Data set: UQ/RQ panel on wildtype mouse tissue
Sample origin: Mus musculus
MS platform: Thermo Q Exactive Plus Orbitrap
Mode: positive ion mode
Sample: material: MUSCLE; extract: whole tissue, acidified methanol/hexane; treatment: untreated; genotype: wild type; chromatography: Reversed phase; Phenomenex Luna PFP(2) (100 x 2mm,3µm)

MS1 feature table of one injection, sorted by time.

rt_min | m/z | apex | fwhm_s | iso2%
1.42 | 813.546 | 2.2e4 | 7 | -
1.42 | 905.602 | 1.9e4 | 4 | -
1.51 | 813.542 | 2.1e4 | 3 | -
1.69 | 701.409 | 4.5e4 | 1 | -
1.69 | 713.446 | 4.1e4 | 1 | -
1.69 | 757.468 | 3.2e4 | 1 | -
1.69 | 601.518 | 2.4e4 | 1 | -
1.69 | 818.461 | 2.2e4 | 1 | -
1.72 | 680.482 | 2.4e4 | 3 | -
1.73 | 813.541 | 2.2e4 | 10 | -
1.74 | 817.458 | 2.1e4 | 7 | -
1.75 | 686.395 | 2.1e4 | 7 | -
1.85 | 601.525 | 2.4e4 | 8 | -
1.89 | 813.682 | 2.1e4 | 9 | -
1.91 | 628.542 | 3.1e4 | 126 | -
1.91 | 603.534 | 4.3e4 | 16 | -
1.92 | 708.501 | 4.3e4 | 3 | -
1.92 | 680.483 | 3.7e4 | 1 | -
1.92 | 773.438 | 3.1e4 | 5 | -
1.92 | 817.465 | 2.1e4 | 1 | -
1.92 | 730.423 | 1.9e4 | 1 | -
1.92 | 686.398 | 1.9e4 | 2 | -
1.93 | 813.554 | 2.0e4 | 11 | -
2.13 | 601.525 | 2.6e4 | 2 | -
2.13 | 680.482 | 4.6e4 | 1 | -
2.13 | 708.501 | 4.1e4 | 2 | -
2.13 | 625.393 | 4.0e4 | 2 | -
2.13 | 669.420 | 3.3e4 | 2 | -
2.13 | 817.468 | 3.2e4 | 1 | -
2.13 | 713.445 | 2.7e4 | 1 | -
2.13 | 861.501 | 2.6e4 | 1 | -
2.13 | 857.759 | 2.5e4 | 1 | -
2.13 | 774.449 | 2.4e4 | 1 | -
2.13 | 701.410 | 2.4e4 | 2 | -
2.13 | 604.536 | 2.0e4 | 4 | -
2.14 | 813.543 | 2.2e4 | 8 | -
2.16 | 768.557 | 3.6e4 | 85 | -
2.28 | 625.394 | 2.0e4 | 4 | -
2.31 | 813.543 | 2.0e4 | 2 | -
2.34 | 813.541 | 1.9e4 | 2 | -
2.47 | 603.534 | 4.3e4 | 7 | -
2.47 | 601.524 | 2.7e4 | 5 | -
2.48 | 669.421 | 3.7e4 | 1 | -
2.48 | 625.394 | 3.3e4 | 4 | -
2.48 | 773.440 | 3.1e4 | 4 | -
2.48 | 713.444 | 2.7e4 | 1 | -
2.48 | 817.459 | 2.5e4 | 2 | -
2.48 | 629.552 | 2.1e4 | 16 | -
2.48 | 813.679 | 1.9e4 | 6 | -
2.49 | 813.540 | 2.3e4 | 3 | -
2.52 | 813.556 | 1.9e4 | 2 | -
2.67 | 801.495 | 4.2e4 | 1 | -
2.67 | 611.356 | 3.3e4 | 1 | -
2.67 | 796.548 | 2.2e4 | 1 | -
2.78 | 813.537 | 2.0e4 | 1 | -
2.78 | 629.551 | 1.9e4 | 66 | -
2.78 | 813.553 | 2.0e4 | 5 | -
2.80 | 680.482 | 3.7e4 | 5 | -
2.80 | 708.502 | 3.5e4 | 7 | -
2.82 | 601.523 | 3.7e4 | 5 | -
2.82 | 817.462 | 3.5e4 | 1 | -
2.82 | 829.724 | 3.4e4 | 1 | -
2.82 | 713.445 | 3.3e4 | 1 | -
2.82 | 701.408 | 3.2e4 | 1 | -
2.82 | 874.792 | 3.2e4 | 1 | -
2.82 | 604.536 | 3.0e4 | 6 | -
2.82 | 861.499 | 2.3e4 | 1 | -
2.82 | 757.466 | 2.0e4 | 1 | -
2.82 | 670.423 | 1.9e4 | 1 | -
2.88 | 789.635 | 2.2e4 | 4 | -
3.04 | 680.482 | 2.2e4 | 4 | -
3.04 | 601.525 | 2.0e4 | 4 | -
3.08 | 813.554 | 2.0e4 | 15 | -
3.10 | 789.636 | 2.0e4 | 10 | -
3.22 | 665.463 | 2.1e4 | 11 | -
3.23 | 680.480 | 2.2e4 | 5 | -
3.24 | 817.459 | 2.0e4 | 9 | -
3.25 | 773.440 | 3.1e4 | 9 | -
3.25 | 625.394 | 3.0e4 | 10 | -
3.25 | 669.420 | 2.5e4 | 9 | -
3.25 | 713.443 | 2.2e4 | 9 | -
3.25 | 708.498 | 2.0e4 | 19 | -
3.26 | 701.410 | 2.1e4 | 9 | -
3.31 | 729.419 | 4.0e4 | 9 | -
3.41 | 680.482 | 2.0e4 | 5 | -
3.43 | 601.524 | 2.4e4 | 8 | -
3.46 | 789.613 | 1.9e4 | 7 | -
3.59 | 773.444 | 4.5e4 | 2 | -
3.59 | 730.423 | 2.9e4 | 5 | -
3.63 | 680.482 | 1.9e4 | 8 | -
3.67 | 601.524 | 2.2e4 | 9 | -
3.73 | 701.409 | 2.4e4 | 10 | -
3.82 | 629.555 | 1.9e4 | 20 | -
3.84 | 601.525 | 2.5e4 | 8 | -
3.88 | 813.551 | 3.0e4 | 12 | -
3.89 | 731.577 | 2.1e4 | 7 | -
3.90 | 814.541 | 4.5e4 | 70 | -
3.91 | 838.550 | 4.5e4 | 28 | -
3.92 | 767.563 | 3.4e4 | 22 | -
3.92 | 815.558 | 2.0e4 | 18 | -
3.93 | 818.593 | 2.8e4 | 15 | -
3.99 | 749.531 | 3.8e4 | 28 | -
3.99 | 841.567 | 3.1e4 | 18 | -
4.00 | 809.590 | 4.2e4 | 18 | -
4.00 | 813.680 | 2.9e4 | 38 | -
4.01 | 768.558 | 4.2e4 | 14 | -
4.01 | 740.543 | 2.7e4 | 17 | -
4.01 | 720.563 | 2.6e4 | 16 | -
4.01 | 796.549 | 2.1e4 | 6 | -
4.01 | 736.588 | 2.0e4 | 4 | -
4.02 | 764.526 | 3.1e4 | 5 | -
4.02 | 750.534 | 2.8e4 | 17 | -
4.03 | 729.559 | 3.1e4 | 18 | -
4.03 | 723.515 | 2.5e4 | 12 | -
4.03 | 763.506 | 2.1e4 | 6 | -
4.04 | 635.454 | 2.7e4 | 6 | -
4.05 | 703.542 | 2.6e4 | 14 | -
4.06 | 789.624 | 4.5e4 | 6 | -
4.07 | 873.741 | 3.9e4 | 2 | -
4.07 | 811.614 | 2.6e4 | 6 | -
4.09 | 647.443 | 4.5e4 | 3 | -
4.09 | 879.763 | 3.7e4 | 3 | -
4.09 | 829.721 | 2.4e4 | 6 | -
4.09 | 630.471 | 2.1e4 | 4 | -
4.09 | 884.760 | 1.9e4 | 4 | -
4.10 | 906.528 | 3.4e4 | 4 | -
4.10 | 633.508 | 2.3e4 | 4 | -
4.10 | 854.723 | 2.1e4 | 9 | -
4.11 | 619.532 | 3.2e4 | 6 | -
4.11 | 833.442 | 2.4e4 | 9 | -
4.11 | 878.502 | 2.2e4 | 9 | -
4.11 | 645.368 | 2.0e4 | 6 | -
4.11 | 635.980 | 1.9e4 | 6 | -
4.12 | 617.512 | 4.4e4 | 6 | -
4.12 | 784.589 | 3.6e4 | 18 | -
4.12 | 899.791 | 3.5e4 | 6 | -
4.12 | 723.508 | 3.5e4 | 6 | -
4.12 | 914.788 | 3.2e4 | 2 | -
4.12 | 797.524 | 2.9e4 | 4 | -
4.12 | 815.680 | 2.4e4 | 4 | -
4.12 | 858.757 | 2.4e4 | 5 | -
4.12 | 726.582 | 2.3e4 | 6 | -
4.13 | 615.489 | 4.6e4 | 9 | -
4.13 | 802.496 | 3.5e4 | 27 | -
4.13 | 634.640 | 3.3e4 | 17 | -
4.13 | 765.542 | 2.5e4 | 13 | -
4.13 | 618.613 | 2.2e4 | 5 | -
4.14 | 699.398 | 4.5e4 | 4 | -
4.14 | 843.704 | 3.3e4 | 6 | -
4.14 | 705.498 | 3.1e4 | 6 | -
4.14 | 927.720 | 2.6e4 | 4 | -
4.14 | 771.603 | 2.6e4 | 5 | -
4.14 | 683.437 | 2.5e4 | 6 | -
4.14 | 635.990 | 2.5e4 | 6 | -
4.14 | 607.491 | 2.0e4 | 6 | -
4.14 | 667.406 | 2.0e4 | 6 | -
4.15 | 886.725 | 3.5e4 | 2 | -
4.15 | 857.507 | 3.2e4 | 7 | -
4.15 | 692.507 | 2.2e4 | 5 | -
4.15 | 608.486 | 2.0e4 | 8 | -
4.16 | 694.027 | 3.3e4 | 11 | -
4.16 | 747.515 | 3.3e4 | 4 | -
4.16 | 781.082 | 3.1e4 | 6 | -
4.16 | 665.008 | 3.1e4 | 11 | -
4.16 | 640.536 | 2.5e4 | 4 | -
4.16 | 881.284 | 2.5e4 | 2 | -
4.16 | 698.543 | 2.4e4 | 10 | -
4.16 | 754.510 | 2.4e4 | 22 | -
4.16 | 670.520 | 2.3e4 | 10 | -
4.17 | 612.505 | 4.7e4 | 14 | -
4.17 | 810.569 | 4.0e4 | 9 | -
4.17 | 606.484 | 3.2e4 | 7 | -
4.17 | 790.571 | 3.1e4 | 13 | -
4.17 | 864.628 | 3.0e4 | 4 | -
4.17 | 767.501 | 3.0e4 | 5 | -
4.17 | 810.107 | 3.0e4 | 10 | -
4.17 | 934.717 | 2.9e4 | 4 | -
4.17 | 788.891 | 2.5e4 | 11 | -
4.17 | 961.705 | 2.0e4 | 9 | -
4.18 | 743.419 | 3.9e4 | 25 | -
4.18 | 905.525 | 3.6e4 | 12 | -
4.18 | 616.625 | 3.1e4 | 7 | -
4.18 | 749.543 | 2.9e4 | 4 | -
4.18 | 643.522 | 2.7e4 | 23 | -
4.18 | 723.043 | 2.6e4 | 13 | -
4.18 | 644.373 | 2.1e4 | 33 | -
4.18 | 718.543 | 2.1e4 | 8 | -
4.18 | 876.653 | 2.0e4 | 9 | -
4.19 | 700.555 | 4.9e4 | 10 | -
4.19 | 689.519 | 3.9e4 | 10 | -
4.19 | 842.682 | 3.8e4 | 13 | -
4.19 | 773.565 | 3.8e4 | 6 | -
4.19 | 721.479 | 3.7e4 | 14 | -
4.19 | 622.431 | 3.7e4 | 9 | -
4.19 | 751.566 | 3.6e4 | 10 | -
4.19 | 637.390 | 3.5e4 | 23 | -
4.19 | 899.763 | 3.5e4 | 6 | -
4.19 | 903.655 | 3.5e4 | 5 | -
4.19 | 840.558 | 3.2e4 | 8 | -
4.19 | 683.388 | 3.2e4 | 9 | -
4.19 | 646.463 | 3.0e4 | 5 | -
4.19 | 671.492 | 3.0e4 | 6 | -
4.19 | 710.470 | 2.9e4 | 6 | -
4.19 | 969.685 | 2.8e4 | 6 | -
4.19 | 795.559 | 2.8e4 | 4 | -
4.19 | 873.754 | 2.8e4 | 2 | -
4.19 | 812.664 | 2.8e4 | 4 | -
4.19 | 650.434 | 2.8e4 | 14 | -
4.19 | 875.806 | 2.7e4 | 4 | -
4.19 | 802.635 | 2.5e4 | 7 | -
4.19 | 818.603 | 2.3e4 | 25 | -
4.19 | 964.726 | 2.2e4 | 9 | -
4.19 | 636.411 | 2.2e4 | 2 | -
4.19 | 798.548 | 2.0e4 | 12 | -
4.19 | 744.434 | 1.9e4 | 5 | -
4.19 | 995.692 | 1.9e4 | 10 | -
4.20 | 967.677 | 4.3e4 | 5 | -
4.20 | 674.499 | 4.2e4 | 7 | -
4.20 | 820.606 | 3.5e4 | 10 | -
4.20 | 723.494 | 3.5e4 | 7 | -
4.20 | 836.577 | 3.3e4 | 8 | -
4.20 | 743.557 | 3.0e4 | 7 | -
4.20 | 833.423 | 2.9e4 | 5 | -
4.20 | 606.973 | 2.6e4 | 7 | -
4.20 | 750.525 | 2.5e4 | 6 | -
4.20 | 781.090 | 2.4e4 | 7 | -
4.20 | 955.742 | 2.4e4 | 4 | -
4.20 | 654.549 | 2.4e4 | 10 | -
4.20 | 626.500 | 2.2e4 | 22 | -
4.20 | 855.610 | 2.2e4 | 3 | -
4.21 | 700.545 | 4.5e4 | 12 | -
4.21 | 707.487 | 4.1e4 | 7 | -
4.21 | 610.498 | 2.8e4 | 11 | -
4.21 | 714.545 | 2.1e4 | 12 | -
4.22 | 705.501 | 3.8e4 | 17 | -
4.22 | 701.540 | 3.6e4 | 20 | -
4.22 | 687.515 | 3.4e4 | 9 | -
4.22 | 683.435 | 3.3e4 | 4 | -
4.22 | 699.525 | 2.6e4 | 14 | -
4.22 | 653.466 | 2.5e4 | 4 | -
4.22 | 715.438 | 1.9e4 | 14 | -
4.23 | 794.088 | 4.4e4 | 10 | -
4.23 | 616.468 | 4.0e4 | 28 | -
4.23 | 857.532 | 3.8e4 | 4 | -
4.23 | 823.621 | 3.8e4 | 10 | -
4.23 | 728.591 | 3.8e4 | 7 | -
4.23 | 945.709 | 3.4e4 | 7 | -
4.23 | 717.564 | 3.4e4 | 14 | -
4.23 | 956.734 | 3.3e4 | 12 | -
4.23 | 726.594 | 3.1e4 | 9 | -
4.23 | 619.962 | 2.9e4 | 11 | -
4.23 | 797.625 | 2.9e4 | 7 | -
4.23 | 745.586 | 2.8e4 | 15 | -
4.23 | 724.599 | 2.1e4 | 8 | -
4.23 | 874.632 | 2.0e4 | 6 | -
4.23 | 990.729 | 1.9e4 | 4 | -
4.24 | 702.537 | 4.4e4 | 23 | -
4.24 | 830.617 | 3.8e4 | 10 | -
4.24 | 681.496 | 3.3e4 | 12 | -
4.24 | 768.616 | 2.8e4 | 20 | -
4.24 | 781.612 | 2.7e4 | 11 | -
4.24 | 741.567 | 2.4e4 | 9 | -
4.24 | 854.586 | 2.4e4 | 9 | -
4.24 | 880.287 | 2.2e4 | 8 | -
4.24 | 668.522 | 2.0e4 | 5 | -
4.25 | 684.557 | 3.6e4 | 7 | -
4.25 | 727.575 | 2.3e4 | 10 | -
4.26 | 604.447 | 3.6e4 | 12 | -
4.26 | 969.706 | 3.5e4 | 6 | -
4.26 | 683.532 | 2.4e4 | 10 | -
4.26 | 638.542 | 2.3e4 | 5 | -
4.26 | 710.593 | 2.1e4 | 11 | -
4.27 | 800.589 | 4.3e4 | 7 | -
4.27 | 881.297 | 4.0e4 | 8 | -
4.27 | 879.289 | 3.8e4 | 10 | -
4.27 | 847.639 | 3.6e4 | 9 | -
4.27 | 900.799 | 3.4e4 | 16 | -
4.27 | 663.014 | 2.9e4 | 12 | -
4.27 | 804.603 | 2.7e4 | 13 | -
4.28 | 833.442 | 4.4e4 | 7 | -
4.28 | 815.640 | 4.3e4 | 8 | -
4.28 | 874.799 | 4.2e4 | 17 | -
4.28 | 784.606 | 3.9e4 | 12 | -
4.28 | 639.348 | 3.6e4 | 22 | -
4.28 | 795.538 | 3.6e4 | 12 | -
4.28 | 630.489 | 3.4e4 | 20 | -
4.28 | 742.578 | 3.3e4 | 15 | -
4.28 | 956.746 | 3.3e4 | 14 | -
4.28 | 840.561 | 3.2e4 | 17 | -
4.28 | 968.680 | 3.0e4 | 12 | -
4.28 | 787.462 | 2.6e4 | 16 | -
4.28 | 977.709 | 2.6e4 | 4 | -
4.28 | 700.414 | 2.6e4 | 12 | -
4.28 | 875.632 | 2.5e4 | 11 | -
4.28 | 750.609 | 2.3e4 | 6 | -
4.28 | 875.782 | 2.1e4 | 4 | -
4.28 | 900.662 | 2.1e4 | 6 | -
4.28 | 646.629 | 2.0e4 | 18 | -
4.29 | 652.553 | 3.7e4 | 23 | -
4.29 | 831.632 | 3.1e4 | 17 | -
4.29 | 727.428 | 2.8e4 | 14 | -
4.29 | 782.621 | 2.6e4 | 5 | -
4.30 | 949.699 | 4.6e4 | 11 | -
4.30 | 904.673 | 4.2e4 | 14 | -
4.30 | 683.447 | 4.2e4 | 6 | -
4.30 | 615.484 | 3.9e4 | 19 | -
4.30 | 955.726 | 3.8e4 | 8 | -
4.30 | 942.732 | 3.5e4 | 8 | -
4.30 | 959.710 | 3.4e4 | 4 | -
4.30 | 729.539 | 3.4e4 | 22 | -
4.31 | 666.447 | 4.8e4 | 14 | -
4.31 | 674.499 | 4.6e4 | 12 | -
4.31 | 950.693 | 4.4e4 | 13 | -
4.31 | 797.637 | 4.2e4 | 7 | -
4.31 | 766.533 | 4.0e4 | 8 | -
4.31 | 853.584 | 4.0e4 | 5 | -
4.31 | 710.477 | 3.9e4 | 19 | -
4.31 | 721.489 | 3.8e4 | 7 | -
4.31 | 617.504 | 3.7e4 | 19 | -
4.31 | 733.546 | 3.6e4 | 2 | -
4.31 | 789.615 | 3.4e4 | 14 | -
4.31 | 833.424 | 3.4e4 | 4 | -
4.31 | 821.608 | 3.2e4 | 15 | -
4.31 | 846.631 | 3.1e4 | 19 | -
4.31 | 826.685 | 3.0e4 | 7 | -
4.31 | 667.416 | 2.7e4 | 11 | -
4.31 | 714.563 | 2.5e4 | 5 | -
4.31 | 990.744 | 2.3e4 | 14 | -
4.31 | 979.721 | 2.2e4 | 4 | -
4.31 | 854.708 | 2.1e4 | 9 | -
4.31 | 670.520 | 2.0e4 | 9 | -
4.32 | 728.581 | 2.9e4 | 11 | -
4.32 | 694.602 | 2.5e4 | 8 | -
4.32 | 633.989 | 2.3e4 | 10 | -
4.33 | 769.605 | 3.5e4 | 9 | -
4.33 | 808.115 | 2.8e4 | 7 | -
4.33 | 738.636 | 2.8e4 | 10 | -
4.33 | 766.645 | 2.3e4 | 8 | -
4.33 | 779.588 | 2.3e4 | 7 | -
4.33 | 622.537 | 2.0e4 | 6 | -
4.34 | 635.415 | 4.8e4 | 14 | -
4.34 | 856.657 | 4.5e4 | 6 | -
4.34 | 830.640 | 4.0e4 | 4 | -
4.34 | 820.594 | 3.9e4 | 14 | -
4.34 | 627.384 | 3.6e4 | 23 | -
4.34 | 751.493 | 3.1e4 | 10 | -
4.34 | 781.622 | 3.1e4 | 6 | -
4.34 | 618.620 | 2.9e4 | 24 | -
4.34 | 832.639 | 2.7e4 | 7 | -
4.34 | 849.593 | 2.7e4 | 6 | -
4.34 | 706.475 | 2.4e4 | 4 | -
4.36 | 793.549 | 4.7e4 | 18 | -
4.36 | 761.573 | 4.1e4 | 12 | -
4.36 | 622.434 | 3.9e4 | 24 | -
4.36 | 616.624 | 3.6e4 | 6 | -
4.36 | 877.598 | 3.4e4 | 7 | -
4.36 | 618.412 | 3.4e4 | 18 | -
4.36 | 695.449 | 3.3e4 | 14 | -
4.36 | 713.547 | 2.6e4 | 17 | -
4.36 | 617.431 | 2.2e4 | 8 | -
4.36 | 732.429 | 1.9e4 | 32 | -
4.37 | 702.521 | 3.6e4 | 4 | -
4.37 | 904.636 | 3.5e4 | 4 | -
4.37 | 764.661 | 2.9e4 | 7 | -
4.37 | 689.505 | 2.8e4 | 6 | -
4.37 | 779.095 | 2.7e4 | 9 | -
4.37 | 703.544 | 2.6e4 | 4 | -
4.37 | 734.550 | 2.4e4 | 13 | -
4.37 | 609.354 | 2.0e4 | 8 | -
4.37 | 706.488 | 2.0e4 | 10 | -
4.37 | 685.544 | 1.9e4 | 14 | -
4.38 | 815.655 | 4.7e4 | 6 | -
4.38 | 836.615 | 4.6e4 | 5 | -
4.38 | 824.678 | 4.5e4 | 18 | -
4.38 | 681.489 | 4.3e4 | 8 | -
4.38 | 759.591 | 3.8e4 | 5 | -
4.38 | 746.560 | 3.6e4 | 12 | -
4.38 | 741.579 | 3.3e4 | 17 | -
4.38 | 812.658 | 3.1e4 | 6 | -
4.38 | 860.715 | 2.6e4 | 7 | -
4.38 | 698.545 | 2.6e4 | 10 | -
4.38 | 873.764 | 2.5e4 | 12 | -
4.38 | 656.386 | 2.4e4 | 29 | -
4.38 | 981.708 | 2.2e4 | 6 | -
4.39 | 942.747 | 4.5e4 | 6 | -
4.39 | 865.153 | 4.4e4 | 6 | -
4.39 | 776.564 | 4.3e4 | 9 | -
4.39 | 683.430 | 3.9e4 | 18 | -
4.39 | 743.567 | 3.7e4 | 8 | -
4.39 | 833.596 | 3.5e4 | 10 | -
4.39 | 796.681 | 3.4e4 | 10 | -
4.39 | 638.572 | 2.8e4 | 12 | -
4.39 | 752.627 | 2.6e4 | 10 | -
4.39 | 767.501 | 2.5e4 | 6 | -
4.39 | 875.786 | 2.0e4 | 6 | -
4.40 | 611.600 | 4.6e4 | 7 | -
4.40 | 812.650 | 3.8e4 | 17 | -
4.40 | 733.551 | 3.5e4 | 9 | -
4.40 | 833.587 | 3.3e4 | 10 | -
4.40 | 894.173 | 2.8e4 | 6 | -
